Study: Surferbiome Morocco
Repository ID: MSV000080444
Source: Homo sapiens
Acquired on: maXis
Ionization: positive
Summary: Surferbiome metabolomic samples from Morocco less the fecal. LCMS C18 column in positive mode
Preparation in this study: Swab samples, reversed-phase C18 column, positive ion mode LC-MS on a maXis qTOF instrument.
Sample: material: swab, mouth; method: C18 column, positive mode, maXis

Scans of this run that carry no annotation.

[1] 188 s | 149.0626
91.0572 5.6
92.1206 5.5
95.0860 1.2
105.0356 33.8
106.0375 3.6
107.0470 4.6
114.9707 4.8
115.1115 4.3
116.0496 5.0
121.0292 3.5
121.1036 5.3
123.0781 4.9
126.0621 5.3
130.0094 3.1
130.0660 5.6
139.0107 4.2
149.0625 100.0

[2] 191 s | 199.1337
85.0719 4.7
101.0558 4.6
109.0968 5.8
110.0644 4.7
121.1057 5.0
139.1137 4.5
152.0842 5.7
153.0934 6.4
153.1303 4.1
155.0777 5.5
155.1285 4.6
156.1381 5.4
158.1019 4.8
171.1033 3.9
174.0094 4.2
180.0633 4.4
180.1419 4.0
181.0890 11.0
181.1077 4.6
181.1291 8.5
182.1337 4.6
183.1086 4.4
183.1484 9.6
185.0804 4.2
188.0685 5.5
196.9220 4.4
197.0559 3.9
199.1338 100.0

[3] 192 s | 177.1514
82.0773 6.4
83.0907 6.1
84.9492 5.7
98.0709 5.9
101.0239 3.4
101.0991 100.0
102.1014 7.5
112.1240 4.2
117.0935 10.9
119.0495 4.6
122.1053 5.6
123.0296 4.1
125.9639 4.0
127.1155 4.2
140.1176 7.5
141.0910 3.4
144.0547 5.6
146.0369 4.2
152.1113 7.5
158.0023 5.5
159.1426 4.8
160.0784 3.7
162.1264 5.4
177.1506 21.6

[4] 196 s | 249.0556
105.0348 59.2
115.0581 75.3
118.9996 67.9
119.0863 70.3
126.0955 58.0
132.0845 85.2
133.1077 67.9
135.0619 65.4
146.1089 72.8
151.0393 69.1
151.0784 100.0
155.0822 58.0
161.1281 67.9
162.0883 65.4
167.1405 55.5
171.0803 66.6
175.1257 56.8
188.0534 64.2
193.0859 65.4
203.0770 77.7
205.1173 55.5
223.1655 75.3
223.8609 56.8
228.0079 60.5
230.0702 65.4
230.1440 59.2
231.1315 67.9
233.1600 66.6

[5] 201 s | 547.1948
118.0891 4.0
139.0242 3.6
167.0712 3.8
181.0550 4.4
205.0876 5.0
209.1216 4.3
210.1268 3.8
221.0977 4.6
233.0798 10.4
234.0839 5.3
241.1258 3.6
248.1609 3.7
263.1385 5.0
299.1495 4.0
302.2018 4.9
335.1565 3.7
335.1910 7.8
336.1900 4.6
337.1075 100.0
337.1612 9.9
337.1976 4.3
338.1107 16.2
339.1151 4.9
339.1873 3.7
544.2930 4.5
544.3788 4.4
545.2405 4.4
545.3258 3.6

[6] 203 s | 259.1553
81.0737 25.9
95.0899 21.5
98.0945 29.9
111.0845 62.8
112.1177 26.6
121.9692 21.5
125.0953 23.4
127.1155 30.7
131.0563 21.5
135.0957 25.2
138.0959 23.7
143.1067 25.9
149.0963 21.9
183.1198 22.3
184.1379 27.7
187.1375 23.7
205.1288 22.3
208.1439 27.4
209.0707 22.3
214.1876 22.6
215.0917 24.8
225.1471 39.8
227.1175 23.0
232.0964 25.5
241.1479 66.4
243.1611 23.7
256.1910 22.6
259.1546 100.0

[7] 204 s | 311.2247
76.0443 44.1
95.0512 57.6
95.0870 45.4
99.0825 73.6
107.0889 81.6
123.1179 61.3
125.0634 45.4
137.0979 52.1
143.1087 60.7
158.1002 47.2
165.0911 100.0
167.1461 58.9
171.1198 72.4
173.1052 46.0
183.1037 44.1
187.1851 51.5
189.1298 46.0
192.1443 46.0
209.0736 49.7
209.1158 65.0
257.1911 86.5
267.2106 47.2
275.1282 45.4
275.2036 50.3
293.1783 86.5
293.2215 76.1
294.2038 55.2
309.1719 78.5

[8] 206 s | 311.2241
91.0573 78.6
98.0198 45.7
99.0439 74.6
125.0989 54.3
127.0781 59.6
135.0806 59.6
135.1205 71.1
149.1498 41.6
153.0929 65.3
154.0865 41.6
155.1096 46.8
159.1196 64.7
167.1449 61.3
170.1263 48.6
171.1255 63.0
223.1402 42.8
274.6970 41.6
275.2075 95.4
277.1844 54.3
280.1591 41.0
293.1410 76.9
293.1741 56.1
293.2181 100.0
293.7048 52.6
294.2162 47.4
295.1591 83.3
309.1677 58.4
309.2142 45.1

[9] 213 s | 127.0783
83.0500 56.5
84.9602 24.4
85.0647 29.0
99.0893 8.8
108.0964 27.1
109.1032 14.1
127.0768 100.0

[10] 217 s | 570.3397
89.0624 19.9
133.0884 20.3
153.0577 25.1
167.0727 13.1
177.1138 12.7
184.0750 100.0
214.1482 12.3
221.1371 18.1
229.1025 13.3
281.1231 19.9
282.1193 12.4
309.1121 14.0
327.1274 25.1
328.1283 13.4
341.1344 20.2
357.1366 12.5
359.1519 85.4
360.1551 41.5
361.1587 17.0
389.1590 15.7
552.3283 13.6
553.3301 11.2
567.2678 11.5
567.3198 18.0
567.3576 13.4
568.2971 11.6
568.3287 11.8
570.3385 85.4

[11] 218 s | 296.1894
95.0879 22.9
98.0647 29.4
106.0702 16.7
109.0663 23.5
123.0871 16.7
136.0987 17.7
149.1301 14.5
151.0515 15.3
155.1193 14.7
157.1087 14.1
165.0952 25.9
169.0630 14.3
173.1112 14.1
177.0935 15.1
183.1053 38.2
184.1104 22.2
199.1374 14.3
217.0784 15.5
242.7295 14.9
244.0879 14.3
256.1271 17.6
259.1294 23.1
267.0542 17.3
269.1275 14.5
277.1522 16.3
277.1874 19.2
279.2007 18.2
296.1876 100.0

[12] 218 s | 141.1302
80.8751 14.5
81.0718 13.5
85.0664 11.2
91.0571 14.7
95.0871 33.2
96.0926 16.2
99.0852 11.2
113.1005 15.2
123.0824 15.7
123.1177 11.2
124.0923 13.2
124.1122 16.2
126.0798 9.7
129.8302 14.2
141.1293 100.0
